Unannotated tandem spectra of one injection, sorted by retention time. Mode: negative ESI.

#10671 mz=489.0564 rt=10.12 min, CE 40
ABUNDANT, above 30% of base peak: 253.217; 421.235 | LESS ABUNDANT, 5-30%: 78.958; 152.995; 163.925; 218.257; 328.237; 376.748; 395.832

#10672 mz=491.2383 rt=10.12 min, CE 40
ABUNDANT, above 30% of base peak: 295.265 | LESS ABUNDANT, 5-30%: 78.958; 140.011; 196.037 | LOW ABUNDANCE, below 5%: 152.995; 214.048; 295.187

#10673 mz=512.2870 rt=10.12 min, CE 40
ABUNDANT, above 30% of base peak: 152.995; 267.232 | LESS ABUNDANT, 5-30%: 65.094; 78.958; 142.101; 185.004; 268.236

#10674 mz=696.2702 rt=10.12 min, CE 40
ABUNDANT, above 30% of base peak: 295.264; 492.308 | LESS ABUNDANT, 5-30%: 78.958; 112.984; 140.011; 196.037; 224.822; 264.025; 295.300; 560.292 | LOW ABUNDANCE, below 5%: 82.091; 141.127; 218.933; 259.761

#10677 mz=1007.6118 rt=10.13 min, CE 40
ABUNDANT, above 30% of base peak: 295.264; 492.309 | LESS ABUNDANT, 5-30%: 78.958; 140.011; 196.037; 1007.606 | LOW ABUNDANCE, below 5%: 122.000; 152.994; 214.048; 267.232; 296.266; 493.313

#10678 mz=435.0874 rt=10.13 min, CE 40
ABUNDANT, above 30% of base peak: 267.233 | LESS ABUNDANT, 5-30%: 78.958; 110.984; 167.010 | LOW ABUNDANCE, below 5%: 185.021; 218.253; 218.274; 267.302; 268.236

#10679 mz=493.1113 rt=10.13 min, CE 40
ABUNDANT, above 30% of base peak: 295.264; 296.267 | LESS ABUNDANT, 5-30%: 78.958; 140.011; 196.037 | LOW ABUNDANCE, below 5%: 122.000; 152.995; 197.041; 214.048

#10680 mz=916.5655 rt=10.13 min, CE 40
ABUNDANT, above 30% of base peak: 255.232; 295.264; 492.309 | LESS ABUNDANT, 5-30%: 78.958; 196.038; 218.241; 218.261; 296.267; 423.253 | LOW ABUNDANCE, below 5%: 118.100; 267.234; 426.977; 493.320

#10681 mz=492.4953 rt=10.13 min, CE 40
ABUNDANT, above 30% of base peak: 295.264 | LESS ABUNDANT, 5-30%: 78.958; 140.011; 196.037; 296.267 | LOW ABUNDANCE, below 5%: 152.995; 214.048; 295.185

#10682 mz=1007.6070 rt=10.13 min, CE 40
ABUNDANT, above 30% of base peak: 295.264; 492.309 | LESS ABUNDANT, 5-30%: 78.958; 196.037; 296.268; 1007.607 | LOW ABUNDANCE, below 5%: 122.000; 140.011; 152.995; 214.048; 267.233; 295.185; 493.312

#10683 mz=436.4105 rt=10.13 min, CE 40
ABUNDANT, above 30% of base peak: 268.236 | LESS ABUNDANT, 5-30%: 78.958; 110.984; 167.010; 267.233 | LOW ABUNDANCE, below 5%: 67.058; 168.014; 185.021; 269.239

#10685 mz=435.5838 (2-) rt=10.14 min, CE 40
ABUNDANT, above 30% of base peak: 267.233 | LESS ABUNDANT, 5-30%: 78.958; 110.984; 167.010; 268.236 | LOW ABUNDANCE, below 5%: 66.807; 185.021; 267.164

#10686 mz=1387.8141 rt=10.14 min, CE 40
ABUNDANT, above 30% of base peak: 267.232; 268.236; 295.263; 296.267; 435.250; 492.309; 951.554 | LESS ABUNDANT, 5-30%: 110.984; 167.011; 436.257; 493.313; 893.510; 894.493; 950.552

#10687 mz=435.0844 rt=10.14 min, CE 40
ABUNDANT, above 30% of base peak: 267.233 | LESS ABUNDANT, 5-30%: 78.958; 110.984; 167.010 | LOW ABUNDANCE, below 5%: 185.021; 268.236

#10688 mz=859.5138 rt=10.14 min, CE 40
ABUNDANT, above 30% of base peak: 255.233; 267.233; 423.252; 435.251 | LESS ABUNDANT, 5-30%: 78.958; 110.984; 167.010 | LOW ABUNDANCE, below 5%: 152.995; 224.883; 256.236; 421.240; 435.316; 552.430; 697.763

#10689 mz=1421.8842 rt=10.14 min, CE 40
ABUNDANT, above 30% of base peak: 295.264; 492.309 | LESS ABUNDANT, 5-30%: 196.037; 267.233; 435.251 | LOW ABUNDANCE, below 5%: 140.011; 167.011; 224.800; 224.821; 268.237; 295.208; 295.360; 296.267; 493.314

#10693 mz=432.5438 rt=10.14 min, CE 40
ABUNDANT, above 30% of base peak: 78.958; 110.984; 218.245; 218.265; 296.267 | LESS ABUNDANT, 5-30%: 68.999; 116.131; 149.996; 195.918; 218.135; 234.177; 307.674

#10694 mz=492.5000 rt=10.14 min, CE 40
ABUNDANT, above 30% of base peak: 295.264 | LESS ABUNDANT, 5-30%: 78.958; 140.011; 196.037 | LOW ABUNDANCE, below 5%: 152.995; 214.048; 296.267

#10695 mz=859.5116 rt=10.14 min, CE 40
ABUNDANT, above 30% of base peak: 255.233; 267.233; 423.250; 435.252 | LESS ABUNDANT, 5-30%: 78.958; 110.984; 167.010; 185.021; 435.317 | LOW ABUNDANCE, below 5%: 152.993; 268.236; 436.258; 561.912; 606.598

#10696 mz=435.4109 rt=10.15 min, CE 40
ABUNDANT, above 30% of base peak: 268.236 | LESS ABUNDANT, 5-30%: 78.958; 110.984; 167.010; 267.233 | LOW ABUNDANCE, below 5%: 67.058; 168.014; 185.022; 268.166; 269.239

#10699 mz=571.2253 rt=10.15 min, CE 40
ABUNDANT, above 30% of base peak: 267.233; 435.251 | LESS ABUNDANT, 5-30%: 78.958; 110.984; 112.984; 167.011; 218.177; 503.238 | LOW ABUNDANCE, below 5%: 152.995; 185.021; 267.162; 268.237; 436.255; 504.244

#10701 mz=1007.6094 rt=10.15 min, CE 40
ABUNDANT, above 30% of base peak: 295.264; 492.309 | LESS ABUNDANT, 5-30%: 78.958; 140.010; 196.037; 218.239; 493.312; 1007.605 | LOW ABUNDANCE, below 5%: 152.995; 214.048; 221.119; 267.232; 295.364; 296.267

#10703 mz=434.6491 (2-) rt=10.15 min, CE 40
ABUNDANT, above 30% of base peak: 267.233 | LESS ABUNDANT, 5-30%: 78.958; 110.984; 167.010 | LOW ABUNDANCE, below 5%: 66.807; 185.021; 267.303

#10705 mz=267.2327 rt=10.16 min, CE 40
ABUNDANT, above 30% of base peak: 267.233 | LOW ABUNDANCE, below 5%: 267.165; 267.286; 267.304; 267.318

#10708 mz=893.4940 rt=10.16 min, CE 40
ABUNDANT, above 30% of base peak: 267.233; 435.251 | LESS ABUNDANT, 5-30%: 78.958; 110.984; 167.010; 893.494 | LOW ABUNDANCE, below 5%: 185.021; 267.163; 268.236; 436.254

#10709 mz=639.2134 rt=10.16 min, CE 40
ABUNDANT, above 30% of base peak: 267.233; 435.251 | LESS ABUNDANT, 5-30%: 78.958; 110.984; 112.984; 167.011; 503.238 | LOW ABUNDANCE, below 5%: 89.048; 152.994; 235.000; 268.237; 335.218; 436.253; 457.237

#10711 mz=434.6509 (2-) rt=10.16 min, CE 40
ABUNDANT, above 30% of base peak: 267.233 | LESS ABUNDANT, 5-30%: 78.958; 110.984; 167.010 | LOW ABUNDANCE, below 5%: 66.807; 185.021; 267.302

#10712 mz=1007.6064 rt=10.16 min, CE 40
ABUNDANT, above 30% of base peak: 295.264; 492.309 | LESS ABUNDANT, 5-30%: 78.958; 140.011; 152.994; 196.037; 296.268; 493.311; 1007.602 | LOW ABUNDANCE, below 5%: 218.965; 218.992; 221.118; 227.201; 267.231

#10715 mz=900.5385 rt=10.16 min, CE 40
ABUNDANT, above 30% of base peak: 267.233; 464.277 | LESS ABUNDANT, 5-30%: 78.958; 112.984; 152.994; 196.037; 295.264; 435.251; 560.299; 694.560 | LOW ABUNDANCE, below 5%: 97.911; 167.012; 229.794; 373.288

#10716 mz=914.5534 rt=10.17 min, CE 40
ABUNDANT, above 30% of base peak: 78.958; 152.994; 253.218; 295.264; 421.239; 492.309 | LESS ABUNDANT, 5-30%: 105.979; 108.106; 115.920; 196.037; 251.232; 267.233; 374.719; 496.216

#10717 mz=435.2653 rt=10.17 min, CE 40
ABUNDANT, above 30% of base peak: 267.233 | LESS ABUNDANT, 5-30%: 78.958; 110.984; 167.010 | LOW ABUNDANCE, below 5%: 185.021; 267.162; 268.237

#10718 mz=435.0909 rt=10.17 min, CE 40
ABUNDANT, above 30% of base peak: 267.233 | LESS ABUNDANT, 5-30%: 78.958; 110.984; 167.010 | LOW ABUNDANCE, below 5%: 185.021; 267.165; 268.235

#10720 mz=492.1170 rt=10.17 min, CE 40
ABUNDANT, above 30% of base peak: 295.264 | LESS ABUNDANT, 5-30%: 78.958; 196.037 | LOW ABUNDANCE, below 5%: 140.011; 152.995; 214.048; 295.345; 296.267

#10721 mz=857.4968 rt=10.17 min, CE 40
ABUNDANT, above 30% of base peak: 78.958; 152.995; 253.217; 267.233; 421.235; 435.250 | LESS ABUNDANT, 5-30%: 88.922; 105.938; 167.010; 229.072; 347.655; 581.857; 695.015

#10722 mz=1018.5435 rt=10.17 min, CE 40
ABUNDANT, above 30% of base peak: 78.958; 267.233; 295.263; 435.252; 492.309 | LESS ABUNDANT, 5-30%: 167.010; 196.038; 217.767; 503.240; 560.296; 950.557 | LOW ABUNDANCE, below 5%: 110.984; 152.995; 296.265

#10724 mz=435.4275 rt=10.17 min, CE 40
ABUNDANT, above 30% of base peak: 267.233 | LESS ABUNDANT, 5-30%: 78.958; 110.984; 167.010 | LOW ABUNDANCE, below 5%: 185.021; 267.164; 267.322; 268.236

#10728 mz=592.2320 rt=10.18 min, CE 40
ABUNDANT, above 30% of base peak: 78.958; 152.995; 267.232; 295.264; 592.236 | LESS ABUNDANT, 5-30%: 99.925; 115.919; 141.959; 178.883; 179.891; 196.894; 279.232; 556.211; 574.227

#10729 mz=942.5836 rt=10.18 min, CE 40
ABUNDANT, above 30% of base peak: 78.958; 267.233; 295.264; 435.250; 506.324 | LESS ABUNDANT, 5-30%: 167.011; 210.052; 247.730; 296.269; 459.996; 557.405; 694.961; 828.741 | LOW ABUNDANCE, below 5%: 224.933

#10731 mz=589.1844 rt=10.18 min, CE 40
ABUNDANT, above 30% of base peak: 112.984; 115.919; 130.943; 248.960 | LESS ABUNDANT, 5-30%: 100.932; 180.972; 217.781; 267.234; 316.947 | LOW ABUNDANCE, below 5%: 78.958; 131.943; 152.995; 224.833; 250.943

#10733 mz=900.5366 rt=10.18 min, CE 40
ABUNDANT, above 30% of base peak: 267.233; 464.277 | LESS ABUNDANT, 5-30%: 78.958; 112.984; 196.038; 267.201; 295.263; 435.253 | LOW ABUNDANCE, below 5%: 88.042; 140.010; 694.212

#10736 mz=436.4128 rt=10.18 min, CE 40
ABUNDANT, above 30% of base peak: 268.236 | LESS ABUNDANT, 5-30%: 78.958; 110.984; 167.010; 267.233 | LOW ABUNDANCE, below 5%: 67.058; 168.014; 185.021; 268.165; 269.240

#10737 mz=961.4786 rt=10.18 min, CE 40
ABUNDANT, above 30% of base peak: 267.233; 435.251 | LESS ABUNDANT, 5-30%: 78.958; 110.984; 167.010; 503.238; 893.492 | LOW ABUNDANCE, below 5%: 185.021; 268.236; 436.253; 504.244; 625.256; 725.482; 894.508

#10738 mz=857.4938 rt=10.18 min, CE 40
ABUNDANT, above 30% of base peak: 78.958; 152.994; 253.217; 267.232; 421.236; 435.251 | LESS ABUNDANT, 5-30%: 77.882; 94.908; 96.968; 110.984; 167.010; 242.195; 257.206; 533.758

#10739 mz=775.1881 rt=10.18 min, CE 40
ABUNDANT, above 30% of base peak: 112.984; 267.233; 503.237 | LESS ABUNDANT, 5-30%: 78.958; 110.985; 167.010; 248.959; 430.435; 435.252; 482.974; 694.729 | LOW ABUNDANCE, below 5%: 98.019

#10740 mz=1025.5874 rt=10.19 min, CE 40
ABUNDANT, above 30% of base peak: 78.958; 152.995; 267.232; 1025.585 | LESS ABUNDANT, 5-30%: 96.968; 560.298 | LOW ABUNDANCE, below 5%: 150.978; 171.006; 218.021; 224.815; 267.265; 421.239; 603.345; 653.087

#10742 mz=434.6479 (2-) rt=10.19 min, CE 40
ABUNDANT, above 30% of base peak: 267.233 | LESS ABUNDANT, 5-30%: 78.958; 110.984; 167.010 | LOW ABUNDANCE, below 5%: 66.807; 185.020; 218.688; 267.164

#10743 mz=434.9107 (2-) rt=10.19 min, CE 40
ABUNDANT, above 30% of base peak: 267.233 | LESS ABUNDANT, 5-30%: 78.958; 110.984; 167.010 | LOW ABUNDANCE, below 5%: 66.807; 185.021; 218.719; 267.165

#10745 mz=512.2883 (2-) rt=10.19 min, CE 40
ABUNDANT, above 30% of base peak: 152.995; 267.232 | LESS ABUNDANT, 5-30%: 78.958; 218.104; 218.139; 218.665; 218.685; 218.706; 268.236; 512.288; 757.347 | LOW ABUNDANCE, below 5%: 218.170; 441.280; 509.642

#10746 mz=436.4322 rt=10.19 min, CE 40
ABUNDANT, above 30% of base peak: 268.236 | LESS ABUNDANT, 5-30%: 78.958; 110.984; 167.010; 267.233 | LOW ABUNDANCE, below 5%: 67.058; 168.014; 185.021; 269.239

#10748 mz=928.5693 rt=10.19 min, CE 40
ABUNDANT, above 30% of base peak: 267.233; 295.264; 435.251; 492.309 | LESS ABUNDANT, 5-30%: 78.958; 196.037; 296.267 | LOW ABUNDANCE, below 5%: 110.984; 112.985; 140.011; 167.011; 214.048; 268.235; 493.313

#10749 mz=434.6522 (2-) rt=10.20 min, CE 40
ABUNDANT, above 30% of base peak: 267.233 | LESS ABUNDANT, 5-30%: 78.958; 110.984; 167.010 | LOW ABUNDANCE, below 5%: 66.807; 185.021; 218.695; 267.163

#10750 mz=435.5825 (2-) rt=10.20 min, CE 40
ABUNDANT, above 30% of base peak: 267.233 | LESS ABUNDANT, 5-30%: 78.958; 110.984; 167.010; 268.236 | LOW ABUNDANCE, below 5%: 66.807; 185.021; 218.676

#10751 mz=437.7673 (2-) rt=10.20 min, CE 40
ABUNDANT, above 30% of base peak: 267.233; 268.236; 269.239 | LESS ABUNDANT, 5-30%: 78.958; 110.984; 167.010; 270.242 | LOW ABUNDANCE, below 5%: 80.962; 112.988; 168.014; 169.015; 185.021; 187.025; 218.671

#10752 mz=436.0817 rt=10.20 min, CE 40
ABUNDANT, above 30% of base peak: 78.958; 267.233; 268.236 | LESS ABUNDANT, 5-30%: 110.984; 167.010 | LOW ABUNDANCE, below 5%: 67.058; 104.974; 168.014; 185.021; 269.238

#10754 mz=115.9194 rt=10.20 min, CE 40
ABUNDANT, above 30% of base peak: 115.920 | LESS ABUNDANT, 5-30%: 99.925 | LOW ABUNDANCE, below 5%: 100.925

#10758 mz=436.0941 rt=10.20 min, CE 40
ABUNDANT, above 30% of base peak: 267.233; 268.236 | LESS ABUNDANT, 5-30%: 78.958; 110.984; 167.010 | LOW ABUNDANCE, below 5%: 104.974; 168.014; 185.021; 267.304

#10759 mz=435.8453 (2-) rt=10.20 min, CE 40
ABUNDANT, above 30% of base peak: 267.233 | LESS ABUNDANT, 5-30%: 78.958; 110.984; 167.010; 268.236 | LOW ABUNDANCE, below 5%: 66.807; 185.021; 218.670; 267.301

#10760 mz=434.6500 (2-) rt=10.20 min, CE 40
ABUNDANT, above 30% of base peak: 267.233 | LESS ABUNDANT, 5-30%: 78.958; 110.984; 167.010 | LOW ABUNDANCE, below 5%: 66.807; 185.021; 219.902

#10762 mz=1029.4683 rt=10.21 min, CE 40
ABUNDANT, above 30% of base peak: 267.233; 435.251 | LESS ABUNDANT, 5-30%: 78.958; 110.984; 167.011; 503.239; 893.493 | LOW ABUNDANCE, below 5%: 112.984; 152.994; 185.021; 268.236; 436.254; 457.232; 625.259

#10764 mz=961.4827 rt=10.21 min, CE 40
ABUNDANT, above 30% of base peak: 267.233; 435.251 | LESS ABUNDANT, 5-30%: 78.958; 110.984; 167.010; 503.239; 893.494 | LOW ABUNDANCE, below 5%: 185.020; 267.324; 268.236; 436.256; 625.254; 694.488; 894.487

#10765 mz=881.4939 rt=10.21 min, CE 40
ABUNDANT, above 30% of base peak: 255.233; 267.233; 423.252; 435.251 | LESS ABUNDANT, 5-30%: 78.958; 110.984; 167.010; 185.021; 881.496 | LOW ABUNDANCE, below 5%: 80.032; 81.078; 375.212; 436.011

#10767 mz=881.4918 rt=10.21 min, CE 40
ABUNDANT, above 30% of base peak: 255.233; 267.232; 423.251; 435.251 | LESS ABUNDANT, 5-30%: 78.958; 110.984; 167.011; 185.021; 224.821; 424.252; 881.497 | LOW ABUNDANCE, below 5%: 108.945; 182.117; 511.202

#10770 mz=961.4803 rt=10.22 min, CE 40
ABUNDANT, above 30% of base peak: 267.233; 435.251 | LESS ABUNDANT, 5-30%: 78.958; 110.984; 167.010; 503.239; 893.493 | LOW ABUNDANCE, below 5%: 185.020; 267.300; 268.236; 436.253; 504.242; 625.252; 894.497

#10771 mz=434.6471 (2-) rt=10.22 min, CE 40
ABUNDANT, above 30% of base peak: 267.233 | LESS ABUNDANT, 5-30%: 78.958; 110.984; 167.011 | LOW ABUNDANCE, below 5%: 66.807; 185.021; 267.162

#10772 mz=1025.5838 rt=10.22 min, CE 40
ABUNDANT, above 30% of base peak: 78.958; 152.995; 267.233; 1025.584 | LESS ABUNDANT, 5-30%: 96.968; 560.300 | LOW ABUNDANCE, below 5%: 150.979; 171.005; 220.854; 220.874; 220.896; 267.265; 268.236; 603.341

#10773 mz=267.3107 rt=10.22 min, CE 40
ABUNDANT, above 30% of base peak: 220.871

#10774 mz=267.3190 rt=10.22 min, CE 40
ABUNDANT, above 30% of base peak: 267.234 | LOW ABUNDANCE, below 5%: 267.167; 267.287; 267.305

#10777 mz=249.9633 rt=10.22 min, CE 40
ABUNDANT, above 30% of base peak: 79.956; 112.984; 113.988 | LESS ABUNDANT, 5-30%: 65.881; 77.993; 128.135; 217.748

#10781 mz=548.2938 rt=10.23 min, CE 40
ABUNDANT, above 30% of base peak: 283.264; 480.308 | LESS ABUNDANT, 5-30%: 78.958; 152.995; 196.037; 217.920; 217.956; 255.232; 548.300 | LOW ABUNDANCE, below 5%: 113.021; 140.011; 217.890; 267.234; 284.268

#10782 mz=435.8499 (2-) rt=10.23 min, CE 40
ABUNDANT, above 30% of base peak: 267.233 | LESS ABUNDANT, 5-30%: 78.958; 110.984; 167.010; 268.236 | LOW ABUNDANCE, below 5%: 66.807; 185.021

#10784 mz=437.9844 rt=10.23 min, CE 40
ABUNDANT, above 30% of base peak: 267.233; 268.236; 269.239 | LESS ABUNDANT, 5-30%: 78.958; 110.984; 167.010; 169.014; 218.142; 270.241 | LOW ABUNDANCE, below 5%: 80.962; 112.988; 168.014; 185.021; 187.025

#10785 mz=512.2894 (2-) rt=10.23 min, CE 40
ABUNDANT, above 30% of base peak: 267.233 | LESS ABUNDANT, 5-30%: 78.958; 152.995; 218.135; 218.664; 218.685; 268.237; 512.291; 757.357 | LOW ABUNDANCE, below 5%: 218.105; 218.704; 267.265; 282.251; 387.174

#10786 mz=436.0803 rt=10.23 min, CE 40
ABUNDANT, above 30% of base peak: 267.233; 268.236 | LESS ABUNDANT, 5-30%: 78.958; 110.984; 167.010 | LOW ABUNDANCE, below 5%: 185.021; 267.165

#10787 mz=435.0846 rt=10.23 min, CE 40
ABUNDANT, above 30% of base peak: 267.233 | LESS ABUNDANT, 5-30%: 78.958; 110.984; 167.010 | LOW ABUNDANCE, below 5%: 185.021; 267.303; 268.236

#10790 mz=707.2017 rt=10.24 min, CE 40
ABUNDANT, above 30% of base peak: 112.984; 267.233; 435.252; 503.239 | LESS ABUNDANT, 5-30%: 78.958; 110.984; 167.010; 180.972 | LOW ABUNDANCE, below 5%: 185.020; 234.999; 268.238; 335.221; 571.224; 593.208

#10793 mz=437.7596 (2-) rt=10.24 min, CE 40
ABUNDANT, above 30% of base peak: 267.233; 268.236; 269.239 | LESS ABUNDANT, 5-30%: 78.958; 110.984; 167.011; 169.015; 270.242 | LOW ABUNDANCE, below 5%: 67.308; 80.962; 112.988; 168.014; 185.022; 187.025

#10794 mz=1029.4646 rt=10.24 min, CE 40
ABUNDANT, above 30% of base peak: 267.233; 435.251 | LESS ABUNDANT, 5-30%: 78.958; 110.984; 167.010; 218.016; 503.239; 893.492 | LOW ABUNDANCE, below 5%: 185.021; 218.043; 268.236; 436.254; 625.253; 725.479

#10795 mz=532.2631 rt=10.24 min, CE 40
ABUNDANT, above 30% of base peak: 267.233; 464.277 | LESS ABUNDANT, 5-30%: 78.958; 196.037; 218.126; 218.153 | LOW ABUNDANCE, below 5%: 141.884; 282.775; 516.012

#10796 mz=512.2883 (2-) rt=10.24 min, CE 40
ABUNDANT, above 30% of base peak: 152.995; 267.233; 512.290 | LESS ABUNDANT, 5-30%: 78.958; 218.113; 218.150; 218.665; 218.686; 218.706; 267.265; 268.237; 603.343; 757.334 | LOW ABUNDANCE, below 5%: 218.086

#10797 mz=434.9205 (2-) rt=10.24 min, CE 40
ABUNDANT, above 30% of base peak: 267.233 | LESS ABUNDANT, 5-30%: 78.958; 110.984; 167.010 | LOW ABUNDANCE, below 5%: 66.807; 185.021; 218.671; 218.698; 267.163

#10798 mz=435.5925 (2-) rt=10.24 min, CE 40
ABUNDANT, above 30% of base peak: 267.233 | LESS ABUNDANT, 5-30%: 78.958; 110.984; 167.011; 268.236 | LOW ABUNDANCE, below 5%: 66.807; 185.021

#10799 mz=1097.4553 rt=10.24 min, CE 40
ABUNDANT, above 30% of base peak: 267.232; 435.252; 503.238 | LESS ABUNDANT, 5-30%: 78.958; 110.984; 167.011; 893.491 | LOW ABUNDANCE, below 5%: 112.984; 185.020; 234.998; 267.265; 268.237; 696.321; 725.484

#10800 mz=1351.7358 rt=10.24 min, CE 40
ABUNDANT, above 30% of base peak: 267.233; 435.251; 893.493 | LESS ABUNDANT, 5-30%: 110.984; 167.010 | LOW ABUNDANCE, below 5%: 185.021; 268.235; 436.256; 894.502

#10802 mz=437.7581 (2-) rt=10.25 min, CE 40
ABUNDANT, above 30% of base peak: 267.233; 268.236; 269.239 | LESS ABUNDANT, 5-30%: 78.958; 110.984; 167.010 | LOW ABUNDANCE, below 5%: 80.962; 112.988; 168.014; 169.015; 185.021; 187.026; 269.264; 270.242

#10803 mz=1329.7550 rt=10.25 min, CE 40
ABUNDANT, above 30% of base peak: 267.233; 435.251; 893.494 | LESS ABUNDANT, 5-30%: 167.010; 218.240; 218.267 | LOW ABUNDANCE, below 5%: 110.984; 268.235; 286.956; 633.166; 906.578; 1123.371

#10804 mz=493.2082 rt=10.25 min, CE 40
ABUNDANT, above 30% of base peak: 267.233; 295.264; 296.267 | LESS ABUNDANT, 5-30%: 78.958; 140.011; 152.995; 167.010; 196.037; 268.236; 435.251; 493.211 | LOW ABUNDANCE, below 5%: 110.984; 218.260; 227.201

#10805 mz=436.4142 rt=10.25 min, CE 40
ABUNDANT, above 30% of base peak: 268.236 | LESS ABUNDANT, 5-30%: 78.958; 110.984; 167.010; 267.233 | LOW ABUNDANCE, below 5%: 67.058; 168.014; 185.021; 268.262; 268.306; 269.239

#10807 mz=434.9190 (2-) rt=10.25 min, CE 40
ABUNDANT, above 30% of base peak: 267.233 | LESS ABUNDANT, 5-30%: 78.958; 110.984; 167.010 | LOW ABUNDANCE, below 5%: 66.807; 185.021; 218.677; 267.163

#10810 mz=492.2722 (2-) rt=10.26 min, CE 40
ABUNDANT, above 30% of base peak: 295.264 | LESS ABUNDANT, 5-30%: 78.958; 196.037; 267.232 | LOW ABUNDANCE, below 5%: 140.011; 152.995; 214.048; 218.249; 218.669; 227.201; 256.236; 295.182; 296.267; 424.254

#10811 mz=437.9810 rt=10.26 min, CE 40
ABUNDANT, above 30% of base peak: 267.233; 268.236; 269.239 | LESS ABUNDANT, 5-30%: 78.958; 110.984; 167.010; 270.242 | LOW ABUNDANCE, below 5%: 80.962; 112.988; 168.014; 169.015; 185.021; 187.026; 269.274

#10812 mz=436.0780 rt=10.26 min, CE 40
ABUNDANT, above 30% of base peak: 267.233 | LESS ABUNDANT, 5-30%: 78.958; 110.984; 167.010; 268.236 | LOW ABUNDANCE, below 5%: 185.021; 267.304

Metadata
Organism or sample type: Edwardsiella tarda
MS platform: Agilent 6470A
Preparation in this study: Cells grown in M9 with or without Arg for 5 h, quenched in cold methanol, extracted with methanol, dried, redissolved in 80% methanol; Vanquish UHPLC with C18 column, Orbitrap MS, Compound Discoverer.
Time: 5 h
Strain: ATCC 15947
Medium: M9 minimal medium
Material: Bacterial cells
Treatment: control (no arginine)
Study: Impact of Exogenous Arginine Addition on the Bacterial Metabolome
